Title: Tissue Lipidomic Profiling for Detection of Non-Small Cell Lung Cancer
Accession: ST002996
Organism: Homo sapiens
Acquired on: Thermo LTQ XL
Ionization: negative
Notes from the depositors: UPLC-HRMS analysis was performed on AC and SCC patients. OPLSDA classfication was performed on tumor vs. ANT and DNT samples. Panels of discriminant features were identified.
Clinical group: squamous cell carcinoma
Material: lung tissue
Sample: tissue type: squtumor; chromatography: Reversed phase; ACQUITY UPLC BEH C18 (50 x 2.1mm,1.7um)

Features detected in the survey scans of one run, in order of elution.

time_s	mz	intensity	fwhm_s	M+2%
883	748.6448	6.3e4	10	-
884	137.0345	1.4e5	50	-
884	131.0353	1.3e5	12	-
884	221.0243	1.2e5	180	-
884	181.0625	1.1e5	72	-
884	191.1070	9.2e4	67	-
884	159.9746	6.6e4	41	-
884	189.0409	6.3e4	22	-
884	471.9832	6.1e4	19	-
884	411.0729	5.3e4	29	-
884	198.0666	5.2e4	42	-
884	1040.8000	5.1e4	6	-
885	206.9721	3.7e5	314	-
885	271.1035	1.6e5	58	-
885	938.7606	9.6e4	7	-
885	816.6712	9.2e4	8	-
885	427.1289	7.1e4	29	-
885	369.1211	7.0e4	30	-
885	765.6751	5.2e4	6	-
887	748.6831	1.6e5	9	-
887	882.6976	6.8e4	10	-
887	1088.7990	5.4e4	19	-
887	157.0108	5.4e4	20	-
887	534.9224	4.8e4	8	-
888	714.6394	1.8e5	8	-
888	964.7757	1.1e5	8	-
888	356.9514	8.2e4	29	-
888	280.9829	5.9e4	48	-
888	164.0343	5.8e4	21	-
888	220.0622	5.4e4	17	-
888	201.1126	5.4e4	13	-
888	471.1302	5.3e4	16	-
888	117.0186	5.3e4	22	-
888	224.0573	4.9e4	13	-
889	115.9194	2.8e5	56	-
889	225.0124	2.4e5	58	-
889	159.0302	1.1e5	85	-
889	112.9804	9.6e4	79	-
889	340.1298	8.2e4	56	-
889	477.0840	7.4e4	29	-
889	114.9885	6.4e4	38	-
889	212.9102	5.6e4	22	-
889	147.0300	5.1e4	45	-
889	156.8938	5.0e4	9	-
889	255.0720	4.9e4	12	-
889	122.0315	4.9e4	47	-
890	804.5743	3.5e5	8	-
890	226.9780	9.4e4	37	-
890	415.1097	9.1e4	43	-
890	162.0299	8.4e4	66	-
890	1151.8123	7.2e4	13	-
890	352.9534	7.1e4	19	-
890	116.9195	6.0e4	15	-
890	255.9292	5.9e4	15	-
890	357.9530	5.9e4	27	-
890	200.0458	5.2e4	44	-
890	317.0504	5.1e4	15	-
891	1059.8145	1.5e5	9	-
891	162.0662	9.1e4	85	-
891	241.0926	8.8e4	30	-
891	289.0556	6.7e4	51	-
891	110.0234	5.6e4	32	-
892	158.9744	4.7e5	42	-
892	299.9191	2.1e5	40	-
892	1032.8021	1.9e5	10	-
892	145.0510	1.4e5	37	-
892	358.9519	1.2e5	31	-
892	116.9272	1.0e5	44	-
892	355.9525	9.9e4	31	-
892	100.9322	7.8e4	40	-
892	158.0713	7.2e4	70	-
892	1058.8171	7.1e4	12	-
892	407.1690	6.0e4	26	-
892	160.8917	5.7e4	8	-
892	360.9543	5.4e4	27	-
892	410.1000	5.3e4	7	-
892	185.0348	5.2e4	27	-
892	175.0614	4.9e4	34	-
892	212.0571	4.7e4	21	-
893	501.0921	2.0e5	26	-
893	982.7858	1.9e5	12	-
893	224.8031	1.7e5	69	-
893	457.1065	1.5e5	29	-
893	928.7393	7.6e4	17	-
893	164.0456	7.3e4	52	-
893	170.0714	6.8e4	33	-
893	154.9727	6.4e4	21	-
893	470.1519	6.2e4	38	-
893	204.9397	6.2e4	20	-
893	1089.8112	5.6e4	15	-
893	442.1207	5.4e4	23	-
893	197.0822	4.7e4	29	-
895	296.0680	4.1e5	35	-
895	426.1257	3.8e5	37	-
895	523.0896	1.7e5	33	-
895	547.1463	1.6e5	36	-
895	174.8281	1.2e5	12	-
895	197.9625	1.1e5	22	-
895	1035.8161	9.8e4	15	-
895	195.0243	7.6e4	30	-
